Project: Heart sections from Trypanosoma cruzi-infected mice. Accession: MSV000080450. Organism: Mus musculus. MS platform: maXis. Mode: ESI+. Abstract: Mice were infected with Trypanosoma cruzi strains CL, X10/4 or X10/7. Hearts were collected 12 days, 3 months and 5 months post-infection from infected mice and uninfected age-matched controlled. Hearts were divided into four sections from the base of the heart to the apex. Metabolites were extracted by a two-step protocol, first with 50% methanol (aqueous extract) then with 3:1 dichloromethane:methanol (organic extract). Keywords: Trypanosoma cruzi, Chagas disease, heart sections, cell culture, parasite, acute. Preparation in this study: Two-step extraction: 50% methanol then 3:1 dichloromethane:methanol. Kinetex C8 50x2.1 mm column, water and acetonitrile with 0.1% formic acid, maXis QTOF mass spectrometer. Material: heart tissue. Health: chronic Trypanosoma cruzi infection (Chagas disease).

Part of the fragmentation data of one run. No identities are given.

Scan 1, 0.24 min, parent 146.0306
84.080	100
86.994	13
88.995	15
128.018	9
129.140	11

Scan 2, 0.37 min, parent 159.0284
83.050	100
85.012	19
85.032	57
92.873	20
100.111	31
101.060	88
102.063	26
103.040	53
105.004	27
107.989	15
118.035	15
120.074	27
121.034	38
123.014	17
142.155	15
149.021	21

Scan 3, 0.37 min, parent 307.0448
76.023	14
85.037	18
104.106	51
123.047	14
124.040	12
124.939	13
136.082	22
139.126	15
141.053	17
142.946	16
148.059	13
148.936	14
159.032	15
162.020	18
163.119	13
164.018	12
164.930	13
167.012	19
175.999	12
179.055	14
184.012	27
185.962	100
186.974	14
190.955	16
195.039	12
218.994	13
240.013	17
307.048	38

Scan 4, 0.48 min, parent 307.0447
76.022	94
79.019	8
80.047	16
84.044	100
85.046	10
86.048	8
86.988	15
91.057	16
95.048	18
99.056	8
114.040	15
116.020	10
119.037	9
123.055	13
137.045	37
144.013	21
155.090	11
162.022	25
165.052	8
169.987	9
174.897	8
179.996	12
184.998	8
202.027	8
231.052	11
233.062	34
255.041	9
291.062	7

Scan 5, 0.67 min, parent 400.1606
90.055	30
91.059	5
110.036	7
132.078	32
136.063	3
137.046	100
138.050	4

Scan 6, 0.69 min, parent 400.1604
90.055	40
91.048	4
110.038	6
114.072	3
118.921	4
119.037	4
125.071	6
126.024	7
132.078	98
133.080	15
137.047	100
138.049	8
139.043	4
145.059	4
172.955	3
174.979	3
183.979	4
184.077	6
209.989	3
211.016	3
219.956	3
235.949	3
303.958	4

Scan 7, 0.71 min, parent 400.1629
84.084	4
90.055	59
91.058	6
97.085	3
115.058	4
116.070	3
123.004	5
130.051	3
132.078	58
137.047	100
138.049	18
148.003	3
178.029	3
193.002	8
202.023	3
217.113	3
223.964	4
244.949	3
256.916	3
262.039	3

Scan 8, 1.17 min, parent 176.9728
90.947	10
91.052	11
98.981	11
99.002	8
106.993	10
110.979	11
115.036	10
125.020	13
130.066	100
131.018	8
131.063	6
137.895	5
149.027	13
149.978	9
153.018	14
156.976	10
158.055	7
159.063	10

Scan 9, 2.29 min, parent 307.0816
76.021	5
84.045	3
94.023	3
97.030	8
98.983	10
107.038	4
110.035	15
112.050	4
120.058	5
123.056	3
128.045	5
135.031	29
136.063	100
137.044	5
148.012	4
152.056	45
153.042	28
159.069	3
175.115	4
192.080	5
230.034	3

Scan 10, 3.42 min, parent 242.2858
77.038	5
79.054	11
85.100	11
95.086	7
97.030	6
103.054	5
103.092	3
105.071	5
109.097	7
119.083	4
153.992	5
154.060	6
193.035	3
196.991	7
224.175	3
242.287	100

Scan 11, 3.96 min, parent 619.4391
81.058	1
81.071	1
86.097	2
98.983	2
101.025	1
107.087	1
184.073	4
202.087	1
209.100	2
230.150	2
456.112	1
468.113	2
469.107	1
470.053	2
482.121	2
483.130	5
484.129	4
496.145	2
497.141	17
497.359	1
498.154	33
499.152	9
500.159	3
557.169	9
558.170	8
616.181	14
617.184	12
619.442	100

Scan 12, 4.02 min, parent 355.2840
79.053	5
81.071	6
93.067	16
105.068	7
119.088	8
130.999	8
131.047	3
134.104	5
135.119	10
137.104	11
138.007	8
147.116	8
148.089	16
163.051	9
166.999	4
193.093	10
195.022	5
201.126	8
202.011	10
202.896	6
202.981	7
223.166	6
247.067	6
254.148	7
340.246	5
353.710	4
355.284	100

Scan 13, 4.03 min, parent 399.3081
83.084	4
95.085	4
120.090	3
123.055	3
131.001	4
135.081	2
135.115	3
139.977	3
147.108	4
148.020	3
170.016	2
172.988	6
176.988	4
185.126	3
185.887	3
204.957	7
216.171	3
226.135	4
234.148	3
298.106	3
336.131	2
342.314	3
399.308	100

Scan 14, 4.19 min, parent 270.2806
88.069	12
88.078	13
114.093	13
117.070	17
129.071	13
135.090	11
137.045	26
138.032	12
166.154	11
169.016	10
189.139	13
270.283	100

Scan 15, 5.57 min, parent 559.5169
87.044	5
95.090	6
96.044	6
111.045	3
116.103	5
122.072	5
134.092	6
199.011	3
201.046	4
207.018	3
233.086	5
310.310	3
330.146	3
330.180	4
339.283	4
355.289	5
458.309	4
470.326	4
470.948	5
473.276	3
494.180	4
494.493	3
520.336	2
534.559	3
557.356	4
557.468	4
559.518	100

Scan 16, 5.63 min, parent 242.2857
87.044	10
113.016	14
129.049	20
131.033	9
145.049	11
168.060	12
169.954	7
215.130	11
223.065	10
225.060	9
225.143	10
242.287	100

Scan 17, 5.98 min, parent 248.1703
82.075	8
83.059	20
105.046	8
107.061	12
124.087	100
134.097	7
148.089	15
149.093	4
164.120	6
165.073	7
165.115	5
201.107	6
230.145	6

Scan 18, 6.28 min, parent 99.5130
79.000	20
89.054	22
95.950	13
97.010	100
98.006	50

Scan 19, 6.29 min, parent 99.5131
74.936	33
78.997	19
88.004	80
88.072	10
90.945	17
94.944	15
97.009	100
98.011	31

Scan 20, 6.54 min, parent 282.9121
74.937	15
88.041	18
90.949	100
100.943	16
108.959	30
113.965	29
156.139	22
160.940	19
161.961	19
164.918	26
179.062	17
190.876	36
200.869	65
206.922	16
208.886	46
209.894	22
210.905	19
224.902	18
226.902	45
226.951	16
227.891	17
228.900	23
229.935	18
231.898	23
233.900	18
236.884	41
249.909	16
259.900	18

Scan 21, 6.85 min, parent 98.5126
87.003	26
90.947	11
94.011	6
95.009	9
95.982	15
96.011	100
